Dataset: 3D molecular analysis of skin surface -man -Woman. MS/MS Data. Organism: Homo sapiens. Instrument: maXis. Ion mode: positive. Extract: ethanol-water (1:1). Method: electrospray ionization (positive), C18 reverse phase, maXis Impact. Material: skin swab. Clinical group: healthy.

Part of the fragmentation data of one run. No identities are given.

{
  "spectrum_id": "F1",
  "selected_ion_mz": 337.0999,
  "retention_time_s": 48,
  "ms2": [[337.104,1000],[205.128,359],[335.223,310],[291.086,282],[253.043,260],[282.842,183],[147.161,134],[148.141,134],[125.860,42]]
}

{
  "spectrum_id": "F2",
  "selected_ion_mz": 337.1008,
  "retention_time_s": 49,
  "ms2": [[337.102,1000],[143.123,180],[316.059,172],[203.171,157],[247.175,150],[294.860,150],[317.189,142],[294.187,131],[313.224,127],[201.168,124],[253.892,124],[218.133,116],[224.099,109],[319.049,79],[184.811,71],[252.043,49],[225.750,45]]
}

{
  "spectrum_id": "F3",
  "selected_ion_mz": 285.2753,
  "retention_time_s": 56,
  "ms2": [[285.277,1000],[139.113,370],[123.973,348],[243.236,333],[283.153,326],[266.086,319],[219.216,297],[129.086,290],[197.889,290],[257.249,290],[283.267,283],[78.097,268],[227.194,268],[247.241,268],[191.029,232],[253.904,232],[119.089,225],[174.054,210]]
}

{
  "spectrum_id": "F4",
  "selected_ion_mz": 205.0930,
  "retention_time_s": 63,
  "ms2": [[188.067,1000],[146.067,353],[115.062,272],[142.064,261],[188.108,261],[189.073,250],[145.085,245],[159.087,217],[176.984,217],[117.056,212],[170.057,212],[118.063,207],[205.096,207],[132.077,201],[187.094,201],[144.075,196],[143.072,179],[86.026,168]]
}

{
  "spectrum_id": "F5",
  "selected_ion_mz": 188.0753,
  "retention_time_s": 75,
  "ms2": [[118.064,1000],[146.058,647],[108.083,381],[115.057,374],[144.087,360],[116.048,338],[150.143,338],[125.092,331],[114.968,317],[143.078,317],[145.926,302],[163.936,302],[135.876,288],[170.062,273],[171.099,266],[121.833,237],[134.950,230],[171.988,216]]
}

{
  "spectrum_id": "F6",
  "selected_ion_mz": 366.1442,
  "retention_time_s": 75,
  "ms2": [[366.140,1000],[339.243,435],[165.202,397],[328.118,351],[341.233,313],[206.971,305],[350.125,298],[239.076,282],[251.137,267],[223.076,259],[243.090,244],[325.046,229],[247.194,214],[301.137,214],[243.065,183],[349.202,176],[359.257,160],[281.117,145]]
}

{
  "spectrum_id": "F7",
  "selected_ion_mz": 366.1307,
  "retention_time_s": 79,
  "ms2": [[366.136,1000],[255.124,329],[237.073,282],[297.175,282],[285.220,259],[364.329,235],[279.791,229],[115.023,218],[299.186,212],[126.020,182],[364.128,177],[196.964,159],[341.174,159],[346.244,159],[321.068,147],[361.395,135],[300.961,124],[359.320,94]]
}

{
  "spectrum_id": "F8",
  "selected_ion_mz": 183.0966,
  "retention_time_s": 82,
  "ms2": [[141.957,1000],[159.974,385],[162.969,369],[110.058,361],[160.963,361],[137.099,344],[156.141,336],[167.142,320],[144.001,311],[124.046,287],[143.962,230],[123.051,197],[178.217,139]]
}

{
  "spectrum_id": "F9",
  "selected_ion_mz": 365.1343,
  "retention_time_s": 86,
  "ms2": [[365.134,1000],[155.848,134],[251.090,121],[308.110,113],[361.441,108],[203.047,96],[363.180,96],[182.018,93],[244.115,86],[267.927,86],[345.216,83],[109.889,78],[363.147,65],[233.085,58],[309.239,58],[214.084,33],[284.203,15]]
}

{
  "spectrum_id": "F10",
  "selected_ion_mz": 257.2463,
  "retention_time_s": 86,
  "ms2": [[257.242,1000],[153.020,411],[255.124,393],[214.011,375],[237.224,375],[241.161,357],[171.008,339],[211.011,339],[187.006,330],[230.219,330],[239.165,322],[230.923,312],[255.038,277],[237.184,241],[176.881,232],[238.212,188],[237.073,89]]
}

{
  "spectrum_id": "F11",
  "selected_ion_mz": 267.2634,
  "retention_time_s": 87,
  "ms2": [[160.983,1000],[166.091,900],[133.083,880],[180.999,840],[265.140,780],[174.007,620],[156.963,380]]
}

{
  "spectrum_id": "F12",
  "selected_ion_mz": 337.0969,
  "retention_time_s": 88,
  "ms2": [[337.102,1000],[105.016,246],[223.103,218],[219.756,173],[335.099,165],[226.981,157],[280.217,137],[335.285,129],[267.849,121],[302.213,109],[262.050,97],[288.846,93],[333.971,81],[283.077,65]]
}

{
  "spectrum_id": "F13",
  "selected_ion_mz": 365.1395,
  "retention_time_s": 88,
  "ms2": [[365.137,1000],[304.140,121],[170.052,111],[342.183,106],[301.145,99],[363.206,99],[252.126,96],[176.029,94],[317.356,91],[176.865,76],[301.086,76],[316.385,76],[283.130,71],[193.153,67],[259.729,67],[305.259,64],[328.151,64],[336.124,54]]
}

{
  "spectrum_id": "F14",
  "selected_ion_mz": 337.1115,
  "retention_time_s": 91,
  "ms2": [[155.113,1000],[255.108,976],[251.131,952],[263.011,952],[225.102,881],[209.078,786],[265.739,762],[227.845,738],[321.107,667],[149.053,619],[335.244,405],[241.844,310]]
}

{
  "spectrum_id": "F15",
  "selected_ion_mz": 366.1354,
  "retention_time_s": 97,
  "ms2": [[322.908,1000],[110.972,983],[194.902,965],[310.038,965],[319.167,896],[301.141,827],[139.167,793],[323.298,741],[253.103,724],[331.002,707],[342.242,707],[350.267,672],[341.175,655],[257.249,620],[127.041,552],[362.016,500],[251.908,483],[176.820,414]]
}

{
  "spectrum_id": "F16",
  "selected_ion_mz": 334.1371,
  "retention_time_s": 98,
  "ms2": [[173.115,1000],[80.061,714],[149.058,571],[223.129,529],[218.110,500],[223.097,486],[315.232,457],[268.883,443],[244.993,428],[149.019,400],[304.960,371],[316.715,186],[190.897,157]]
}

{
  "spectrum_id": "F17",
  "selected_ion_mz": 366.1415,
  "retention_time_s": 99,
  "ms2": [[366.140,1000],[243.109,589],[205.097,511],[305.248,500],[363.097,478],[347.676,422],[313.214,400],[299.204,389],[240.247,344],[144.994,333],[300.186,278],[282.960,255]]
}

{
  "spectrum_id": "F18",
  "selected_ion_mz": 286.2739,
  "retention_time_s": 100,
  "ms2": [[284.149,1000],[247.051,838],[196.978,662],[257.246,647],[225.215,618],[241.050,603],[115.073,559],[158.159,559],[268.945,559],[275.249,515],[163.139,500],[266.041,471],[286.273,471],[199.067,368],[192.976,338],[197.095,324],[226.220,309],[182.134,162]]
}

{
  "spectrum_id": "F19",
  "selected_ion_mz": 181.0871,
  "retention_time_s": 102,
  "ms2": [[141.958,1000],[136.073,683],[124.048,646],[140.962,634],[98.974,585],[118.001,537],[114.859,512],[155.068,476],[159.964,463],[156.970,342],[156.903,256],[112.949,171],[147.159,171],[91.120,122]]
}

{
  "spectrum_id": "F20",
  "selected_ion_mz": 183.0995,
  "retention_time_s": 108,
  "ms2": [[183.097,1000],[97.968,790],[141.956,500],[110.064,274],[129.073,263],[156.136,242],[159.967,232],[165.138,232],[142.954,226],[155.912,216],[143.955,211],[181.077,179],[116.976,168],[115.977,153],[159.987,142],[113.961,95],[138.068,68]]
}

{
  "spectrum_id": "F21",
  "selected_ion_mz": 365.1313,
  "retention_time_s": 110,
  "ms2": [[365.136,1000],[117.993,138],[348.891,128],[201.058,123],[247.968,120],[322.150,113],[322.211,113],[208.857,103],[251.118,100],[299.128,100],[316.669,100],[363.172,100],[237.224,90],[145.995,79],[280.021,79],[253.113,69],[325.172,64],[349.225,62]]
}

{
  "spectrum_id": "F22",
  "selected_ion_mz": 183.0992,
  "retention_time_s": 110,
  "ms2": [[183.097,1000],[141.957,797],[156.136,509],[125.985,460],[97.969,417],[142.960,344],[181.072,319],[126.967,313],[159.964,288],[124.033,276],[129.005,251],[167.106,209],[125.057,129]]
}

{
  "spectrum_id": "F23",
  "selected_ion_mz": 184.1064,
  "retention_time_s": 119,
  "ms2": [[141.960,1000],[159.963,317],[113.965,270],[125.980,200],[97.971,196],[123.082,191],[98.968,187],[159.992,174],[105.030,152],[155.036,148],[169.142,91],[143.092,52],[182.080,39]]
}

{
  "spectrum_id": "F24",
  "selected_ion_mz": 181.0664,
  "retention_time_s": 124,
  "ms2": [[141.960,1000],[97.968,500],[95.973,295],[115.124,284],[143.996,273],[91.930,261],[136.050,250],[139.957,233],[142.961,222],[94.076,199],[113.959,170],[129.030,165],[159.972,165],[181.070,153]]
}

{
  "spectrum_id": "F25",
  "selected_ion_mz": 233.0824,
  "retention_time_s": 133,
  "ms2": [[233.081,1000],[231.160,582],[200.065,379],[211.992,373],[194.947,301],[230.956,281],[199.134,235],[128.951,183],[230.869,177],[231.005,144],[231.283,144],[230.775,118],[231.229,105]]
}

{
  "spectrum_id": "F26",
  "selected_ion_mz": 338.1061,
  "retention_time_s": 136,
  "ms2": [[338.110,1000],[194.905,372],[331.132,323],[126.072,299],[272.998,274],[277.065,274],[191.985,268],[218.795,195],[118.968,189],[214.264,177],[271.074,134],[335.945,134],[336.263,79],[277.214,73]]
}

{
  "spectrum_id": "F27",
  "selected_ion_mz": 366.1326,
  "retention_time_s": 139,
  "ms2": [[321.743,1000],[97.063,837],[174.183,837],[339.930,755],[159.112,673],[189.158,673],[307.262,673],[267.817,653],[276.929,653],[267.013,633],[348.935,612],[295.292,551],[244.119,490],[363.176,408],[112.986,388],[283.124,286],[147.879,245]]
}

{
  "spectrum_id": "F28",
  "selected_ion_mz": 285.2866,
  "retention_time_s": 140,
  "ms2": [[274.098,1000],[125.911,884],[283.234,800],[179.037,767],[269.148,767],[223.094,750],[228.896,734],[240.065,684],[195.069,650],[153.146,634],[243.072,550],[246.048,534],[264.033,517],[170.923,484],[266.116,300],[201.171,267]]
}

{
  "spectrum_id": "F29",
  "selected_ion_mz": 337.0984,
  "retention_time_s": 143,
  "ms2": [[335.223,1000],[294.239,765],[206.925,659],[332.921,659],[301.318,624],[277.194,553],[335.165,553],[223.085,518],[322.129,518],[314.149,494],[231.923,482],[146.971,471],[163.071,471],[181.083,471],[94.984,424],[157.120,424],[261.184,424],[271.130,424]]
}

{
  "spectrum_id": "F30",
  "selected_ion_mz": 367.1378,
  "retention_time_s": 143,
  "ms2": [[365.137,1000],[157.040,244],[242.948,225],[160.933,220],[364.752,211],[367.142,187],[200.999,182],[167.073,177],[309.002,172],[206.167,167],[322.930,158],[364.923,158],[335.909,148],[319.153,124],[300.921,120],[336.785,100],[341.230,100],[116.964,86]]
}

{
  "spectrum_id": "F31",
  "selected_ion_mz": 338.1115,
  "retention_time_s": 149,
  "ms2": [[338.111,1000],[225.075,561],[247.132,429],[179.183,418],[193.203,407],[77.905,396],[336.175,363],[225.102,352],[291.062,352],[329.259,231],[271.179,165]]
}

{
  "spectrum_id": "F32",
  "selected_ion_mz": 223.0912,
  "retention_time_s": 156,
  "ms2": [[223.092,1000],[221.070,314],[201.108,201],[159.971,177],[198.130,160],[191.045,154],[120.081,150],[180.948,143],[182.986,140],[108.987,136],[143.070,136],[152.952,136],[208.235,133],[128.955,126],[215.077,126],[207.102,119],[217.037,119],[163.111,116]]
}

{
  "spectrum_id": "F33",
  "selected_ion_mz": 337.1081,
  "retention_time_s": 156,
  "ms2": [[337.105,1000],[317.220,355],[119.071,323],[136.071,297],[335.178,284],[225.116,245],[335.214,245],[322.242,232],[186.079,226],[293.146,219],[181.047,181],[280.066,181]]
}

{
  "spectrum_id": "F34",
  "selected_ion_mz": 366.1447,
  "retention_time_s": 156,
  "ms2": [[303.892,1000],[320.045,960],[188.061,840],[197.218,800],[238.073,780],[252.938,780],[345.189,780],[231.065,760],[246.178,760],[285.122,740],[231.035,720],[245.142,720],[182.010,700],[209.829,680],[309.133,680],[318.942,680],[347.148,680],[265.051,640]]
}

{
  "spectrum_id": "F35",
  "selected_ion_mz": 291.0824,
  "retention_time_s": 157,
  "ms2": [[139.040,1000],[123.045,547],[140.037,471],[207.066,424],[165.049,400],[146.120,329],[182.053,323],[194.999,323],[237.150,323],[254.089,300],[149.045,294],[231.071,294],[226.987,288],[176.957,282],[115.051,276],[181.049,265],[209.949,259],[240.040,259]]
}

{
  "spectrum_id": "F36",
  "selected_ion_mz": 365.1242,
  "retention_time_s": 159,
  "ms2": [[303.144,1000],[352.752,946],[133.936,873],[347.089,818],[228.062,801],[363.156,801],[319.878,782],[346.096,746],[251.086,727],[297.202,691],[265.113,618],[286.287,618],[347.033,600],[283.136,582],[363.448,564],[281.184,527],[362.713,437],[218.762,364]]
}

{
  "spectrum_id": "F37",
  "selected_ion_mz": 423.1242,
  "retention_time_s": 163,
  "ms2": [[291.084,1000],[292.089,407],[139.040,340],[123.041,263],[421.221,193],[207.061,182],[338.079,179],[342.002,175],[347.297,172],[105.030,168],[140.035,168],[366.117,165],[380.239,158],[393.234,154],[225.111,147],[385.013,147],[195.080,144],[274.071,137]]
}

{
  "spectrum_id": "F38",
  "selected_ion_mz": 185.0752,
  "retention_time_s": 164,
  "ms2": [[141.959,1000],[97.967,604],[154.138,426],[141.097,403],[142.051,403],[182.983,349],[124.863,341],[165.093,341],[159.977,318],[128.939,302],[147.077,295],[151.077,287],[130.963,279],[143.955,271],[123.082,264],[166.954,264],[164.033,256],[168.106,248]]
}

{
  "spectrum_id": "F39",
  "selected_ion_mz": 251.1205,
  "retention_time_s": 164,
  "ms2": [[123.077,1000],[195.225,833],[176.087,816],[186.052,800],[123.942,783],[211.957,783],[182.053,750],[208.106,733],[212.090,733],[207.068,700],[233.112,600],[161.091,550],[177.066,533],[176.997,367]]
}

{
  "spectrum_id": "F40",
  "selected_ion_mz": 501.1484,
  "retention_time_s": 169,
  "ms2": [[499.149,1000],[360.125,927],[387.445,809],[424.872,780],[183.070,750],[122.039,735],[124.164,735],[328.064,721],[369.117,706],[215.805,691],[288.909,691],[355.036,677],[184.135,662],[328.392,633],[245.114,618],[281.141,618],[316.750,618],[440.125,618]]
}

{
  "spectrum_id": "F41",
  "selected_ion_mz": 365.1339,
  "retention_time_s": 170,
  "ms2": [[365.138,1000],[185.076,119],[217.050,103],[260.069,103],[255.121,101],[243.929,99],[193.090,93],[301.007,93],[153.053,91],[243.066,91],[116.944,87],[297.165,87],[144.070,85],[157.130,85],[335.089,83],[326.204,81],[340.154,81],[356.095,79]]
}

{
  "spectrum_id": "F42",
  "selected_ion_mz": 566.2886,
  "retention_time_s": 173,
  "ms2": [[566.284,1000],[251.134,619],[543.272,365],[550.762,321],[343.093,298],[269.712,293],[373.129,282],[361.176,271],[468.659,271],[223.096,265],[354.204,260],[77.038,243],[251.096,238],[303.103,238],[563.136,232],[563.205,232],[128.091,227],[522.678,221]]
}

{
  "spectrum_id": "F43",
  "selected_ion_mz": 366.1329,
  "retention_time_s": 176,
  "ms2": [[366.130,1000],[341.094,838],[205.091,809],[116.927,750],[240.037,750],[348.935,750],[270.043,662],[77.096,618],[328.050,618],[145.034,588],[229.046,544],[272.166,544],[223.112,529],[363.161,529],[318.680,500],[349.145,485],[331.092,471],[185.125,426]]
}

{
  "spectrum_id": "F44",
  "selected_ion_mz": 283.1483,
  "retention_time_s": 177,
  "ms2": [[283.153,1000],[281.135,352],[251.085,293],[243.138,242],[172.041,169],[207.143,166],[111.131,161],[249.182,161],[145.046,155],[120.079,152],[201.207,152],[217.795,149],[231.923,149],[170.078,146],[180.082,146],[268.081,146],[121.041,144],[239.122,144]]
}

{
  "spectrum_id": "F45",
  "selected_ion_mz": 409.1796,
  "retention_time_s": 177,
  "ms2": [[238.101,1000],[175.077,913],[391.047,895],[285.230,877],[407.165,860],[333.701,842],[320.092,789],[104.112,772],[352.289,772],[109.027,737],[194.158,737],[407.208,737],[363.658,719],[184.876,702],[223.144,702],[291.076,702],[389.081,702],[311.199,684]]
}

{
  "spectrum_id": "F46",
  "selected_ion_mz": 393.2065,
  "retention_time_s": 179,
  "ms2": [[393.206,1000],[279.136,252],[277.162,240],[370.717,236],[360.167,216],[390.952,208],[220.086,200],[160.113,196],[152.986,192],[133.081,188],[163.060,188],[210.095,184],[317.165,184],[261.157,180],[278.149,180],[149.024,176],[229.124,176],[352.095,176]]
}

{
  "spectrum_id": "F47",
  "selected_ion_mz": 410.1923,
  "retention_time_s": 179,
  "ms2": [[410.189,1000],[209.087,689],[408.130,589],[281.194,544],[321.154,533],[225.099,500],[301.096,500],[136.064,489],[241.130,467],[278.159,411],[392.303,400],[227.173,378],[275.103,378],[267.068,367],[242.120,311],[364.193,300],[223.061,289],[239.137,289]]
}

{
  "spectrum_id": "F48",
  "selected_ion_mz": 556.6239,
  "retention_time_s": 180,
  "ms2": [[556.618,1000],[553.995,319],[500.851,314],[439.508,309],[415.149,279],[435.100,279],[399.694,265],[283.149,250],[506.210,245],[205.120,240],[270.140,240],[479.144,240],[297.090,235],[221.109,225],[536.114,225],[393.171,221],[333.138,211],[539.539,211]]
}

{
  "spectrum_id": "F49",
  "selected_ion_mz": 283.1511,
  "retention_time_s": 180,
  "ms2": [[283.152,1000],[281.134,656],[165.113,350],[138.033,301],[187.018,301],[94.091,290],[208.955,284],[181.058,279],[251.071,273],[156.074,268],[265.139,257],[143.102,235],[181.085,224],[176.206,219],[167.083,208],[193.076,208],[169.083,202],[265.081,202]]
}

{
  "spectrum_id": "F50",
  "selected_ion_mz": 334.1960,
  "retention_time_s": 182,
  "ms2": [[170.047,1000],[173.133,887],[284.147,839],[319.111,839],[201.126,807],[301.101,726],[137.053,709],[169.078,645],[160.131,629],[247.153,613],[286.143,597],[272.105,581],[235.166,532],[287.154,532],[307.677,500],[223.163,484],[302.224,468],[171.866,419]]
}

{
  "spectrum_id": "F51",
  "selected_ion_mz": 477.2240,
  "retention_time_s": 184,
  "ms2": [[350.134,1000],[134.068,947],[115.041,911],[279.169,875],[209.090,786],[279.140,786],[181.064,732],[223.075,732],[402.186,732],[257.154,696],[325.155,696],[423.210,696],[129.055,661],[227.174,661],[293.144,661],[247.145,643],[268.137,625],[280.151,625]]
}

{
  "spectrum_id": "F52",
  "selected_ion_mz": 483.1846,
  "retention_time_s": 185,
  "ms2": [[483.182,1000],[481.260,361],[239.118,343],[471.464,301],[478.217,245],[389.109,241],[345.090,236],[231.063,227],[266.074,227],[316.134,227],[326.049,227],[453.809,227],[334.116,222],[444.475,222],[199.065,208],[343.705,194],[421.998,194],[298.130,190]]
}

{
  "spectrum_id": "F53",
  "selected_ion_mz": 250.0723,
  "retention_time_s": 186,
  "ms2": [[248.165,1000],[113.062,981],[199.079,981],[131.077,924],[193.973,849],[213.103,849],[221.121,849],[201.007,830],[191.070,774],[157.085,755],[229.058,736],[231.124,736],[149.097,717],[228.056,717],[155.081,660],[225.969,660],[248.094,660],[160.065,642]]
}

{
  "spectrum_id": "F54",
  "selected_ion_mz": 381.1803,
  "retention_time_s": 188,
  "ms2": [[379.177,1000],[237.110,836],[304.338,821],[155.116,776],[363.191,776],[296.178,716],[328.072,716],[376.233,687],[221.136,657],[371.227,627],[322.143,612],[210.017,597],[261.802,597],[364.179,597],[207.071,582],[247.026,552],[229.963,537],[250.120,537]]
}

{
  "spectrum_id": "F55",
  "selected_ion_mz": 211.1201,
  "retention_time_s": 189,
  "ms2": [[211.123,1000],[115.056,329],[153.094,257],[141.071,248],[192.106,233],[168.070,224],[125.982,214],[180.037,205],[209.109,200],[153.055,186],[135.077,181],[169.982,181],[137.062,176],[166.132,176],[204.766,176],[137.109,171],[183.137,171],[95.874,167]]
}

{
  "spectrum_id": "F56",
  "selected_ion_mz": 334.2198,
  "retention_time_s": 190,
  "ms2": [[298.201,1000],[193.086,750],[175.080,681],[320.097,681],[154.086,653],[314.155,639],[300.147,625],[300.178,625],[329.107,611],[334.222,583],[181.047,569],[187.145,569],[176.069,556],[185.136,556],[215.104,556],[332.231,556],[99.115,542],[279.145,542]]
}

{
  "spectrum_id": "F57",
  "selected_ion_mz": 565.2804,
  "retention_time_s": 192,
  "ms2": [[565.283,1000],[563.145,547],[323.148,341],[283.050,291],[312.074,285],[463.156,279],[304.081,268],[328.130,268],[365.147,268],[448.247,268],[295.124,262],[452.382,257],[517.903,257],[435.653,251],[485.150,251],[207.080,246],[267.162,246],[469.159,246]]
}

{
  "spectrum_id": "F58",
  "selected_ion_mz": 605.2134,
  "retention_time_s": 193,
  "ms2": [[605.214,1000],[603.205,451],[365.130,338],[249.091,253],[496.180,228],[446.285,215],[169.057,207],[341.208,203],[567.303,203],[300.899,198],[349.102,198],[374.228,198],[382.202,198],[500.138,198],[255.080,194],[368.211,194],[459.244,194],[163.076,190]]
}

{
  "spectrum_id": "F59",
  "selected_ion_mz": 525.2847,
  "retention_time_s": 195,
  "ms2": [[525.288,1000],[207.092,290],[267.156,267],[356.125,241],[219.102,233],[308.151,229],[223.100,218],[162.066,211],[326.128,207],[371.112,203],[167.060,195],[120.023,184],[181.054,184],[153.052,180],[190.092,180],[173.920,177],[220.105,177],[367.108,177]]
}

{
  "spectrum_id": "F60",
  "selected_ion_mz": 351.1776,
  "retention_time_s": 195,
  "ms2": [[351.175,1000],[310.093,436],[185.134,374],[340.719,325],[332.118,319],[167.080,307],[333.158,301],[348.147,301],[135.049,270],[320.100,270],[327.084,258],[328.089,258],[237.003,251],[262.166,239],[305.123,239],[223.040,233],[349.243,233],[193.078,227]]
}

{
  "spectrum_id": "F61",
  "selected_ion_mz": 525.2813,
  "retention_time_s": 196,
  "ms2": [[525.287,1000],[137.060,158],[323.148,144],[327.164,112],[345.175,109],[523.776,107],[461.222,103],[500.281,103],[495.077,98],[477.090,96],[281.131,95],[321.165,91],[500.098,91],[174.065,90],[436.155,90],[185.079,87],[189.089,87],[519.539,87]]
}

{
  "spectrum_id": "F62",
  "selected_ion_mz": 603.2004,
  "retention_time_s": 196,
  "ms2": [[603.206,1000],[587.338,382],[459.151,345],[589.267,333],[541.066,321],[452.661,315],[129.046,309],[365.136,273],[172.093,267],[201.134,260],[520.233,260],[592.329,260],[295.151,255],[502.594,255],[261.110,249],[317.906,242],[181.061,236],[260.105,236]]
}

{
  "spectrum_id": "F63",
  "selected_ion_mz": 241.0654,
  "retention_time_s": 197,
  "ms2": [[239.089,1000],[181.045,485],[223.130,402],[161.056,367],[207.031,361],[239.134,355],[199.074,343],[165.101,331],[120.082,325],[96.009,314],[205.128,314],[109.106,296],[161.097,296],[163.081,296],[223.150,296],[233.040,296],[121.091,290],[199.135,290]]
}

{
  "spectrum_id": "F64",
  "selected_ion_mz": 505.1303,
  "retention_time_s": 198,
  "ms2": [[505.129,1000],[503.164,252],[503.309,188],[240.830,184],[169.124,167],[209.149,163],[502.269,163],[361.116,152],[382.654,152],[120.060,145],[177.111,142],[266.714,142],[286.183,138],[252.999,131],[277.138,131],[322.991,131],[502.237,128],[211.132,124]]
}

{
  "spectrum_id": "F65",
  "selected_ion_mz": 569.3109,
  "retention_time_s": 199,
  "ms2": [[569.312,1000],[519.272,178],[497.921,164],[375.100,156],[267.160,151],[283.146,148],[389.255,140],[334.164,137],[378.093,137],[291.076,131],[434.114,126],[499.196,126],[381.068,121],[566.063,121],[566.290,121],[567.470,121],[310.172,118],[530.118,118]]
}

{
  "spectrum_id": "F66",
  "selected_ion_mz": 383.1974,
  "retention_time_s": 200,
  "ms2": [[383.199,1000],[381.185,710],[381.228,347],[381.126,330],[271.098,312],[307.070,301],[135.082,295],[345.139,295],[226.050,284],[312.085,278],[326.161,261],[372.018,256],[297.818,250],[305.148,250],[367.220,250],[199.012,244],[170.086,239],[287.127,239]]
}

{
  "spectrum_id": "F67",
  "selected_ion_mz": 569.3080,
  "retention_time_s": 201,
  "ms2": [[569.314,1000],[323.155,445],[331.165,345],[451.126,265],[219.060,245],[309.166,245],[386.104,240],[344.200,235],[293.168,230],[299.142,230],[194.997,225],[384.119,225],[181.050,215],[305.092,215],[151.035,210],[411.257,210],[440.126,210],[478.296,210]]
}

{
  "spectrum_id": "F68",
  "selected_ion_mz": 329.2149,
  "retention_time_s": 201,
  "ms2": [[329.217,1000],[313.139,509],[311.097,478],[314.149,384],[162.109,377],[296.178,377],[230.121,358],[260.041,358],[205.993,333],[223.076,327],[225.089,327],[327.261,327],[249.110,321],[286.287,314],[319.093,314],[296.130,308],[310.080,308],[145.075,302]]
}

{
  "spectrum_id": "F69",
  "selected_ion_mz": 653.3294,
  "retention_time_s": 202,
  "ms2": [[653.334,1000],[337.109,258],[349.087,207],[583.353,193],[365.141,176],[341.174,163],[181.047,156],[285.123,153],[586.684,153],[650.782,153],[423.169,149],[441.124,149],[482.146,149],[648.382,146],[177.015,139],[349.188,139],[443.279,136],[568.636,136]]
}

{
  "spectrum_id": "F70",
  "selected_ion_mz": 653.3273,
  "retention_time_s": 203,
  "ms2": [[653.335,1000],[199.053,458],[285.324,293],[402.180,288],[619.696,283],[580.294,273],[379.165,268],[567.056,268],[651.238,254],[143.059,244],[651.355,244],[355.122,215],[558.359,215],[245.068,210],[281.101,210],[365.134,205],[366.127,205],[329.067,200]]
}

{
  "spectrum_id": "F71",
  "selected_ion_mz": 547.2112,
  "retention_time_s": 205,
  "ms2": [[547.209,1000],[545.186,446],[265.003,380],[544.204,349],[128.039,337],[181.224,325],[233.097,325],[285.126,319],[168.077,301],[272.873,301],[545.297,301],[177.095,295],[282.093,283],[321.243,283],[497.266,283],[186.095,271],[364.113,265],[146.074,259]]
}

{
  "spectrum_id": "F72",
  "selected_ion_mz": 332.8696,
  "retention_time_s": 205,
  "ms2": [[332.867,1000],[261.831,358],[331.117,330],[190.124,318],[197.232,318],[268.058,312],[127.017,301],[321.179,301],[149.059,289],[203.256,289],[309.105,289],[150.058,283],[268.159,277],[294.320,277],[135.054,266],[277.140,266],[312.186,266],[105.030,260]]
}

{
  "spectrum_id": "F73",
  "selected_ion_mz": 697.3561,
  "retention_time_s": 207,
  "ms2": [[697.364,1000],[651.858,202],[426.174,190],[277.143,161],[518.327,158],[592.314,155],[403.103,143],[658.977,143],[132.018,140],[373.250,134],[401.127,134],[452.212,134],[149.053,131],[282.989,131],[181.106,128],[252.081,128],[688.323,125],[573.182,122]]
}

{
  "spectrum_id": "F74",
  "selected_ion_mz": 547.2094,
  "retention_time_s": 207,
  "ms2": [[547.215,1000],[267.154,399],[442.990,196],[195.806,189],[261.142,186],[545.233,186],[464.848,179],[403.151,168],[513.242,161],[269.152,158],[137.057,155],[538.300,151],[306.379,148],[457.079,148],[195.099,144],[269.029,141],[227.056,137],[162.865,134]]
}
